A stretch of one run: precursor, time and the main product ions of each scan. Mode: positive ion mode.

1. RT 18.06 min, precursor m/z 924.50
strong (>30%): 504.3468 518.3000 520.3187 544.3350 560.3155 561.3156
medium (5-30%): 475.1537 480.3211 482.3597 501.2329 502.3272 503.3334 505.3548 519.3101 521.3226 522.3542 545.3436 562.3110 901.5487 905.5842 907.2661 908.4648 909.5386 916.5212 918.0056 918.5543 922.0084 922.6208

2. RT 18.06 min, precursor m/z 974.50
strong (>30%): 520.3163 544.3374 560.3115
medium (5-30%): 480.3478 501.2405 502.3199 504.3481 518.3070 519.3162 521.3294 522.3514 523.3597 545.3444 561.3159 562.3146 953.6581 954.4769 956.1743 958.1362 958.5440 959.5456 960.6590 961.6926 965.5306 968.6698 972.6476
weak (<5%): 955.4462 969.5461

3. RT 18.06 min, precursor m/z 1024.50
strong (>30%): 522.3459 544.3304 560.3082 561.3163 1001.6970 1003.6985 1004.6957
medium (5-30%): 480.3383 502.3209 504.3436 518.2993 520.3149 521.3145 523.3511 545.3332 562.3104 1000.6584 1002.6852 1005.6974 1006.7184 1011.8830 1012.6268 1014.3358 1015.6375 1016.6750 1017.6475 1018.6835 1019.5967

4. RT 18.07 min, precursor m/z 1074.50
strong (>30%): 544.3322 560.3065 561.3155 1065.6830
medium (5-30%): 502.3146 504.3442 518.2922 520.3076 521.3151 522.3435 545.3361 562.3077 1050.6532 1053.6466 1055.3077 1055.7706 1056.6663 1057.6528 1059.5387 1061.6692 1063.6122 1064.4735 1066.6312 1066.7015 1067.7108 1068.7061 1070.4904 1070.7097

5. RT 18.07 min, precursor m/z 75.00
strong (>30%): 59.0504 69.0450
medium (5-30%): 53.0022 54.0040 60.0815 61.0294 65.0391
weak (<5%): 53.0388 55.0546 56.0497 58.0290 58.8863 60.0501 61.0439 70.0640 73.0674

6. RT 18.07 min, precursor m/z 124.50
strong (>30%): 58.0662 59.0501 118.0869
medium (5-30%): 59.0729 60.0487 65.0394 67.0545 70.0652 72.0823 73.0664 79.0549 91.0557 92.0539 93.0642 107.0613 107.0754 108.0791 109.0096 114.0947 118.0614 119.0884 120.0820 121.0307 121.1049
weak (<5%): 61.0306 77.0398 102.0937 105.0752

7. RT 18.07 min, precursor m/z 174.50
strong (>30%): 135.0456 149.0256 158.1547
medium (5-30%): 70.0653 73.0650 84.0812 89.0731 91.0562 93.0695 102.0929 105.0708 107.0507 111.1180 112.8970 114.8936 117.0656 121.0307 133.0654 135.1114 151.1102 152.1451 156.0822 157.0950 158.0926 162.1124 163.1191 169.0864 170.0963

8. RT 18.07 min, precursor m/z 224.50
strong (>30%): 149.0261 159.0675 165.0571 205.1614 220.1842
medium (5-30%): 69.0704 73.0643 79.0550 91.0552 95.0878 109.1015 112.8970 117.0635 121.0647 129.0669 137.0952 145.1029 149.1320 158.0278 173.0854 177.0556 177.1326 188.1144 203.0690 217.1139 219.1726 221.1132 222.1158

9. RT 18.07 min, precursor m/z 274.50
strong (>30%): 149.0233
medium (5-30%): 57.0690 150.0257 205.0882 253.2139 256.2992 270.3179
weak (<5%): 81.0684 95.0846 105.0677 121.0296 133.0999 201.0460 202.0494 221.1139 257.1606 257.3012

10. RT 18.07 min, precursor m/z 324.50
strong (>30%): 147.0803 304.2981 316.2830
medium (5-30%): 88.0733 91.0524 106.0852 119.0856 133.0907 145.1068 151.0957 212.2395 221.1514 245.2260 255.2325 279.2355 281.2424 289.2307 291.2455 305.3004 307.2310 308.2532 312.3233 314.3401 317.2875 318.3087 319.2841 320.2870 322.2694

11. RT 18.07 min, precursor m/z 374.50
strong (>30%): 129.0562 147.0780 148.0865 149.0238 335.2890 341.0919 348.1559 351.2952 354.2406 355.2423 357.2413 357.2902 361.2430 363.2878 367.2472 371.0966 371.2971
medium (5-30%): 241.1796 259.1848 347.2850 351.1898 359.3056 364.2972 365.1577 365.3012 366.2869 368.3247 369.1780

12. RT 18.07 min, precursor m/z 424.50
strong (>30%): 319.2861 395.2956 413.3066
medium (5-30%): 97.0655 133.0904 147.1167 151.0973 159.1181 177.1281 185.1227 266.2870 269.1929 279.2256 284.2969 297.2237 320.2874 322.3129 336.3178 341.2655 357.2411 367.2996 377.2831 396.2989 412.3424 414.3083 416.2791 420.2918 421.2886

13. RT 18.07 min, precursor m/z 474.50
strong (>30%): 104.1075 124.9999 184.0735 240.0994 339.2882
medium (5-30%): 86.0972 105.1108 166.0627 181.0261 185.0762 221.0873 313.2714 340.2969 341.0172 429.0906 429.3350 431.3185 445.1224 447.3491 453.3055 459.1791 461.3056 462.2986 463.3053 465.3477 466.2953 467.2975 469.2761

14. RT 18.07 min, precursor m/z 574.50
strong (>30%): 501.2385 560.3108 561.3171 562.3130
medium (5-30%): 104.1078 466.2935 502.2408 503.2400 522.3581 563.3154
weak (<5%): 86.0974 184.0734 227.1998 279.2318 520.3175 559.4700 564.3308 567.1659 569.3082 572.3640

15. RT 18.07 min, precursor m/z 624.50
strong (>30%): 355.0702 544.3379 560.3146 561.3099 610.1852 619.4813 621.3619
medium (5-30%): 227.2025 356.0683 485.2645 501.2421 520.3141 562.3066 583.4079 600.4383 601.2950 603.3206 606.3810 611.1886 612.1874 613.1836 615.4380 616.4415 617.4557 618.2622 620.2706 620.4901 622.3663

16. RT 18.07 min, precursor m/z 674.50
strong (>30%): 518.2955 520.3182 560.3070 561.3134 660.4863 665.3899 666.3828 671.4570
medium (5-30%): 221.0859 227.2044 341.0229 429.0919 430.0887 501.2444 519.3074 544.3278 562.3109 652.3985 653.4011 658.3395 659.2488 661.3983 661.4905 664.3915 666.3151 667.3857 668.4109 672.4471

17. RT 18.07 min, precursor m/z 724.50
strong (>30%): 184.0724 520.3120 560.3051 704.5105 709.4023 710.4193
medium (5-30%): 501.2322 518.2972 561.3184 562.2997 701.4023 703.2523 703.5690 705.5101 706.1370 706.4319 706.5872 707.4746 708.1694 708.4381 710.1665 711.4153 713.1578 715.4728 716.4744 717.3516 718.3972 722.4567

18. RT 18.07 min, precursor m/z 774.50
strong (>30%): 184.0732 758.5706 759.5713 760.5812
medium (5-30%): 560.3057 753.4376 761.5804 769.4839
weak (<5%): 185.0747 518.3036 520.3127 544.3321 561.3132 562.3207 737.4512 738.4643 739.4525 754.4424 756.5436 757.5746 758.2297 758.3830 759.2098 762.5801 763.3594 770.5062 771.5693 772.5167

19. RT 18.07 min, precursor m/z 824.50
strong (>30%): 184.0711 520.3144 560.3007 806.5517 808.5750 810.5819 820.5325 821.5358
medium (5-30%): 504.3371 518.2972 521.3107 544.3313 561.3081 562.3085 761.4470 762.4580 783.5651 804.5585 805.5447 807.5656 809.5804 811.5911 812.6143 813.4868 816.5851 817.6375 819.3544 822.5345

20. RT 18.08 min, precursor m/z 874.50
strong (>30%): 520.3202 544.3350 560.3102
medium (5-30%): 431.3122 475.1585 502.3272 504.3521 518.3015 519.3040 521.3190 522.3415 545.3329 561.3168 562.3153 856.4261 857.5328 858.5940 859.3954 859.5746 861.6251 864.4724 864.5850 865.5010 866.5594 867.4798 870.5521 871.6191 872.4961

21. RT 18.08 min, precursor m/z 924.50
strong (>30%): 518.2991 520.3194 544.3353 560.3099 561.3077
medium (5-30%): 475.1492 480.3279 501.2281 502.3231 504.3404 505.3434 519.3100 521.3195 522.3602 545.3372 562.3128 902.0137 903.5610 903.6953 904.0265 906.4739 909.5629 912.4518 918.5154 918.5978 919.5532 921.5449 921.9783

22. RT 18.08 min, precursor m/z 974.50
strong (>30%): 520.3139 522.3550 544.3386 560.3099 561.3125
medium (5-30%): 475.1503 501.2382 502.3320 504.3424 518.3056 519.3061 521.3176 523.3566 545.3375 556.2429 562.3078 563.3253 950.6145 958.5544 959.6156 960.1567 960.6842 961.5573 961.6960 962.7164 963.7217 967.6595 972.6595

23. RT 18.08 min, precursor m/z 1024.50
strong (>30%): 522.3441 544.3351 560.3063 1001.6840 1002.6838 1003.6998 1004.7037
medium (5-30%): 480.3468 482.3533 504.3361 518.2977 519.3029 520.3098 521.3138 523.3540 545.3384 561.3074 562.3089 1005.7171 1006.7056 1008.7142 1009.5411 1010.4824 1012.6049 1014.6205 1015.6186 1016.6529 1017.6679

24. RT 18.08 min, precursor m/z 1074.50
strong (>30%): 544.3327 560.3069 1065.6665
medium (5-30%): 480.3178 501.2329 504.3358 518.2943 519.3171 520.3144 521.3151 522.3408 545.3377 546.3218 561.3091 562.3029 1051.6724 1053.5375 1056.6125 1061.5245 1061.6439 1062.6305 1063.7058 1064.3733 1064.9954 1066.6676 1067.6697 1069.3781 1069.6263

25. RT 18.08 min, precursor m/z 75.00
strong (>30%): 59.0492
medium (5-30%): 53.0018 53.0386 54.0010 60.0487 60.0792 61.0382 69.0446 72.0789
weak (<5%): 51.0241 58.8708 61.0296 65.0409 70.0468 70.0640 71.0496

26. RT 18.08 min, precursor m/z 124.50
strong (>30%): 58.0663 59.0502 118.0873
medium (5-30%): 56.0490 58.0325 59.0734 65.0395 67.0541 70.0629 72.0836 73.0660 74.0629 77.0394 78.0379 79.0554 81.0474 91.0561 93.0366 105.0713 106.0664 107.0777 108.0797 114.0888 115.0562 119.0850 120.0893 121.0289 122.0985

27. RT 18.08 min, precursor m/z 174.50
strong (>30%): 135.0447 149.0237 158.0980 158.1551
medium (5-30%): 57.0706 73.0658 102.0942 105.0706 107.0489 107.0758 117.0621 118.0863 121.0923 123.1152 130.0676 131.0726 133.0674 135.1090 136.0485 144.0844 150.0287 152.1412 153.0976 156.0789 159.1599 163.1294 170.0977 171.1453

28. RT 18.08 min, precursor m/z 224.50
strong (>30%): 149.0231 159.0647 205.1581 217.1060
medium (5-30%): 57.0699 77.0375 91.0520 119.0480 119.0865 158.0237 165.0570 171.1093 173.0806 177.0572 177.1297 195.1183 203.0630 203.1433 204.1411 206.1650 207.0833 207.1660 209.1550 211.2092 219.1763 220.1805 221.1288 222.1175

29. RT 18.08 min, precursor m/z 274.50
strong (>30%): 149.0228
medium (5-30%): 150.0245 205.0875 253.2154 256.2968 270.3135
weak (<5%): 57.0692 95.0854 105.0665 119.0846 121.0264 121.0985 147.1166 201.0443 221.1151 257.3058 267.1513

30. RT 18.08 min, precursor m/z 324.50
strong (>30%): 106.0858 147.0797 304.3002 316.2848
medium (5-30%): 88.0748 91.0540 109.1016 112.8964 119.0874 133.0911 151.0948 212.2402 221.1526 255.2302 279.2346 283.1866 285.2531 291.2368 303.2349 305.3013 307.2604 309.1819 312.3299 313.2812 314.3363 317.2882 318.2975 319.2849

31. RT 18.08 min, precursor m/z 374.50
strong (>30%): 147.0789 149.0252 351.1969 354.2454 367.1907
medium (5-30%): 151.1084 249.1897 275.2561 279.1602 281.2477 295.2618 321.2456 333.2807 335.2925 341.0992 341.2790 347.2880 349.2946 351.3009 355.0750 355.2455 355.3074 358.2536 359.2115 363.1720 364.2939 365.2547 371.1132

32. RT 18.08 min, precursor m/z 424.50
strong (>30%): 319.2866 357.2437 395.2978 396.3018 413.3044
medium (5-30%): 133.0910 151.0979 177.1281 235.1724 255.1782 266.2850 269.1913 284.2947 297.2257 320.2920 322.3105 336.3161 341.2698 367.3010 369.3083 373.1818 377.2863 378.2921 407.2894 408.2735 409.2689 414.3097 420.2960

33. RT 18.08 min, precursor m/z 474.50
strong (>30%): 104.1076 124.9999 181.0264 184.0737 240.0998
medium (5-30%): 60.0817 86.0972 105.1112 166.0636 185.0753 313.2727 339.2910 340.2903 341.0201 411.3318 429.0884 429.3359 431.3154 445.1214 447.3475 453.3018 459.1771 462.2995 463.3390 464.3448 466.3012 467.3085 469.2716

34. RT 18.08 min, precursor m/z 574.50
strong (>30%): 501.2403 560.3113 561.3177 562.3151
medium (5-30%): 104.1059 466.3014 502.2438 503.2409 522.3596 563.3215
weak (<5%): 86.0959 184.0758 227.1994 520.3194 523.3591 559.4754 564.3299 567.3185 570.3362

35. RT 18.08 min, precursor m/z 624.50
strong (>30%): 355.0725 560.3149 610.1838 611.1891 621.3619
medium (5-30%): 221.0879 227.2027 266.9991 356.0746 357.0725 485.2678 501.2379 518.3065 520.3199 522.3619 544.3411 561.3133 562.3129 600.4350 601.2787 601.4305 605.3568 607.3610 612.1866 613.1926 615.4396 619.4918 622.3776

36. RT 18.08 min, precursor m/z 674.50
strong (>30%): 560.3094 660.4913 661.4982 665.3810 666.3909
medium (5-30%): 184.0721 221.0836 227.2006 341.0236 355.0714 429.0908 501.2294 518.3022 520.3116 540.2457 542.2188 544.3417 556.2167 561.3124 562.3223 651.4292 653.4133 655.4138 657.3099 657.4338 658.4621 671.4510 672.4529

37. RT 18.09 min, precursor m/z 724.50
strong (>30%): 184.0720 520.3129 560.3093 561.3184 704.5159 705.5198 709.4102 710.4179 715.4747
medium (5-30%): 133.0833 227.2014 501.2394 518.3025 521.3225 544.3368 562.3019 687.4849 701.3724 703.5800 706.3350 706.4916 708.1530 711.3461 711.4276 711.5211 712.4366 714.4604 716.4855

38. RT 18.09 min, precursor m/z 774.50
strong (>30%): 184.0728 758.5695 759.5687 760.5798
medium (5-30%): 560.3054 753.4333 756.5373 761.5854 762.5899 769.4556
weak (<5%): 185.0740 518.2962 520.3095 556.2040 561.3156 737.4445 739.4536 751.5102 754.4483 757.5387 758.2206 759.2068 760.2292 760.4175 768.5563 769.5749 770.4896 771.4797

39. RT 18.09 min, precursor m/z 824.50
strong (>30%): 560.3132 820.5346 821.5357
medium (5-30%): 184.0743 475.1552 502.3317 504.3494 518.3024 520.3162 521.3209 522.3655 544.3381 561.3138 761.4456 804.5527 805.5450 806.5704 807.5609 808.5874 809.5735 810.5992 811.6129 812.5971 813.4836 813.6088 816.5791 818.5930 822.5182

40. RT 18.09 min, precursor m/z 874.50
strong (>30%): 518.2949 544.3362 560.3118 561.3170
medium (5-30%): 431.3268 437.2006 480.3359 501.2435 502.3362 503.3251 504.3452 519.3046 520.3085 521.3195 522.3470 523.3462 545.3397 562.3074 852.5090 857.5565 858.5775 861.6095 862.6255 863.5339 864.5923 867.5070 868.4664 870.4819

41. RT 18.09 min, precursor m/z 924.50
strong (>30%): 502.3217 518.2948 520.3061 560.3060 561.3125
medium (5-30%): 475.1501 480.3399 482.3679 504.3385 519.3045 521.3234 522.3434 544.3386 545.3263 562.3110 901.3036 901.5072 902.5638 907.2798 907.5297 908.5603 911.4068 912.3839 916.5207 919.5065 919.6221 919.9519 922.4955

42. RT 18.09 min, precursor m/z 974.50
strong (>30%): 520.3127 522.3493 544.3373 560.3123 561.3126
medium (5-30%): 480.3454 482.3619 502.3272 504.3388 518.2975 519.3008 521.3176 523.3538 545.3392 562.3098 950.5616 954.4968 954.6517 956.6354 958.5618 959.6554 960.5382 960.6932 960.9619 961.6858 962.7069 963.7105 972.6342

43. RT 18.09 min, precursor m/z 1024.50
strong (>30%): 520.3166 522.3543 544.3371 560.3144 1001.6859 1002.6946 1003.7072 1004.7255
medium (5-30%): 480.3398 482.3637 502.3336 504.3342 518.3043 519.3060 521.3215 523.3625 545.3331 561.3146 562.3157 1000.6578 1005.7175 1010.5763 1010.8493 1012.6200 1017.6837 1017.9128 1020.6368 1022.6130

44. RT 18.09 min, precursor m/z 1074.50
strong (>30%): 544.3389 560.3149 561.3109 1066.7004
medium (5-30%): 475.1617 485.2658 501.2344 502.3213 504.3503 505.3460 518.3040 519.3062 520.3179 521.3177 522.3201 534.2997 545.3381 562.3126 1051.2184 1052.5807 1054.6761 1055.6390 1060.7518 1061.6848 1064.6047 1065.6962 1067.7096 1069.8536

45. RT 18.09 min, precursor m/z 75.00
strong (>30%): 59.0499
medium (5-30%): 53.0033 53.0409 58.0319 60.0827 61.0370 69.0457
weak (<5%): 55.0555 57.0580 60.0543 67.0514 70.0652 72.0852

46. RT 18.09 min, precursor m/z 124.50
strong (>30%): 58.0662 59.0498 118.0880
medium (5-30%): 55.0545 57.0718 59.0729 60.0489 65.0399 70.0669 71.0499 72.0815 73.0653 77.0396 78.0397 79.0577 86.0971 91.0552 93.0573 102.0904 107.0562 108.0800 109.0702 114.0945 115.0557 119.0878 120.0903 121.0300 122.0987

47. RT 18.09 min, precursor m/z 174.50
strong (>30%): 93.0638 102.0871 135.0432 149.0221 158.0953 158.1515 163.0379 170.0945
medium (5-30%): 57.0695 58.0639 73.0630 77.0374 79.0533 81.0673 89.0619 105.0682 107.0499 107.0815 115.0544 116.0608 117.0661 123.0824 130.0745 135.1011 137.0833 151.1069 159.0755 165.0795

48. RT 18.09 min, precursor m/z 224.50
strong (>30%): 91.0523 128.0626 149.0213 159.0625 204.1375 205.1575 214.0901 217.1062 219.1715 220.1807
medium (5-30%): 55.0542 57.0699 79.0541 109.1017 129.0684 133.0971 145.0994 157.1024 163.0818 165.0541 177.0541 188.1065 195.1198 207.1647 211.1647 211.2068 221.1505 222.1087

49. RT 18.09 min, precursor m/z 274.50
strong (>30%): 149.0236
medium (5-30%): 150.0285 205.0886 256.3011 270.3123
weak (<5%): 57.0687 105.0674 121.0289 201.0504 221.1163 253.2149

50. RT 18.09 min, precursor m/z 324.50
strong (>30%): 106.0879 147.0811 255.2317 304.3037 316.2880
medium (5-30%): 88.0767 91.0560 112.8957 114.8929 133.0862 148.0845 151.1000 212.2393 221.1578 279.2295 295.2235 301.1468 303.2355 305.3039 306.2414 307.2443 312.3383 314.3412 317.1209 317.2901 318.2997 319.2884 320.2987

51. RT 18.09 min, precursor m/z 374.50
strong (>30%): 129.0536 147.0790 148.0810 149.0236 275.2599 351.2915 354.2400 355.2438
medium (5-30%): 175.1269 301.2337 319.2923 333.2756 335.2826 336.3271 341.1007 348.2648 349.3171 350.2389 350.3157 353.2025 355.3329 356.2672 359.3042 361.1806 361.3524 365.2622 365.3047 372.3268

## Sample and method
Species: Homo sapiens
Acquired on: TripleTOF 5600+
Material: serum
Method: SWATH positive mode
Clinical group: NASH without carcinoma
Data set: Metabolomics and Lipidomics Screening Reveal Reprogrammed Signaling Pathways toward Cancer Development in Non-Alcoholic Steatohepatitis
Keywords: NASH, HCC, Cancer, Metabolomics
